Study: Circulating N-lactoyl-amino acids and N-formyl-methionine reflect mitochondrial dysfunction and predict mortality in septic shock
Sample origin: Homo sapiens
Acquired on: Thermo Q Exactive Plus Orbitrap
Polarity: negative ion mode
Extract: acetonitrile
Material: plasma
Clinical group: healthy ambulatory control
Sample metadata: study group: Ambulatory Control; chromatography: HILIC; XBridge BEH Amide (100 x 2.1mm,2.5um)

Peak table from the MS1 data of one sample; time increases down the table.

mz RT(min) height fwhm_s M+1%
132.067 2.25 3.6e4 8 -
254.623 2.27 2.7e5 18 30
246.966 2.27 2.2e5 8 -
244.968 2.27 2.2e5 8 -
197.057 2.27 1.2e5 12 -
176.002 2.27 1.0e5 14 -
115.015 2.27 9.7e4 12 -
161.028 2.27 7.9e4 26 -
600.331 2.27 7.3e4 26 40
218.046 2.27 3.8e4 20 -
389.161 2.27 3.8e4 20 -
585.360 2.27 3.6e4 8 -
111.020 2.29 5.5e5 11 5
538.335 2.29 4.6e5 23 -
377.161 2.29 3.8e5 20 20
134.895 2.29 3.1e5 7 -
563.347 2.29 2.6e5 28 -
449.255 2.29 2.3e5 29 -
106.044 2.29 1.4e5 14 -
557.355 2.29 8.0e4 23 -
504.309 2.29 7.4e4 25 -
319.005 2.29 7.2e4 7 -
321.003 2.29 5.7e4 7 -
279.035 2.29 3.5e4 6 -
561.331 2.31 5.4e5 26 -
136.892 2.31 1.1e5 6 -
113.036 2.31 1.0e5 14 -
179.997 2.31 8.3e4 14 -
194.997 2.31 5.2e4 13 -
178.815 2.31 4.9e4 6 -
167.083 2.33 8.3e5 16 10
360.095 2.33 1.2e5 7 -
389.100 2.33 1.1e5 13 20
197.082 2.33 9.4e4 13 -
152.012 2.33 9.2e4 13 -
105.038 2.33 8.9e4 27 -
139.051 2.33 7.0e4 13 -
140.072 2.33 6.6e4 16 -
436.284 2.33 6.5e4 28 -
140.986 2.33 5.6e4 17 -
143.046 2.33 4.8e4 10 -
288.088 2.33 3.3e4 16 -
73.030 2.35 6.0e5 100 5
124.040 2.35 2.4e5 18 -
233.067 2.35 1.6e5 12 -
198.114 2.35 1.1e5 28 -
194.036 2.35 1.0e5 13 -
196.050 2.35 1.0e5 18 -
276.994 2.35 8.4e4 8 -
278.992 2.35 8.1e4 10 -
169.051 2.35 7.9e4 23 -
174.044 2.35 7.7e4 18 -
259.130 2.35 7.6e4 11 -
333.132 2.35 6.2e4 6 -
566.384 2.35 5.2e4 17 -
526.294 2.35 5.0e4 20 -
195.043 2.35 4.7e4 17 -
183.027 2.35 3.8e4 12 -
199.109 2.37 2.8e5 11 12
552.331 2.37 2.4e5 24 33
580.326 2.37 1.8e5 19 -
223.134 2.37 1.2e5 18 -
357.207 2.37 1.1e5 19 28
239.079 2.37 9.1e4 12 -
194.037 2.37 8.6e4 19 -
539.337 2.37 8.2e4 24 -
576.331 2.37 7.8e4 24 -
275.056 2.37 6.0e4 12 -
596.358 2.37 5.9e4 13 -
564.331 2.37 5.7e4 23 -
433.236 2.37 3.4e4 13 -
435.252 2.37 3.4e4 32 -
556.326 2.39 5.9e5 18 -
480.309 2.39 4.7e5 25 28
540.331 2.39 3.5e5 23 25
524.278 2.39 3.4e5 20 32
173.045 2.39 1.9e5 16 -
530.302 2.39 1.7e5 12 23
171.139 2.39 1.4e5 36 -
409.236 2.39 1.1e5 14 -
351.121 2.39 1.1e5 12 -
194.056 2.39 1.0e5 24 -
636.350 2.39 6.5e4 18 -
365.158 2.39 5.0e4 10 -
669.390 2.39 4.3e4 8 -
301.079 2.39 3.4e4 6 -
500.279 2.41 6.9e5 18 24
130.066 2.41 5.8e5 19 -
465.199 2.41 8.7e4 11 30
151.059 2.41 8.6e4 19 -
502.296 2.41 7.3e4 14 30
298.079 2.41 4.9e4 8 -
535.315 2.41 4.6e4 22 -
235.086 2.41 3.4e4 10 -
762.456 2.41 3.4e4 13 -
392.122 2.43 7.3e5 10 17
113.024 2.43 6.5e5 8 -
526.315 2.43 3.6e5 24 -
478.295 2.43 3.1e5 23 28
540.366 2.43 7.8e4 22 37
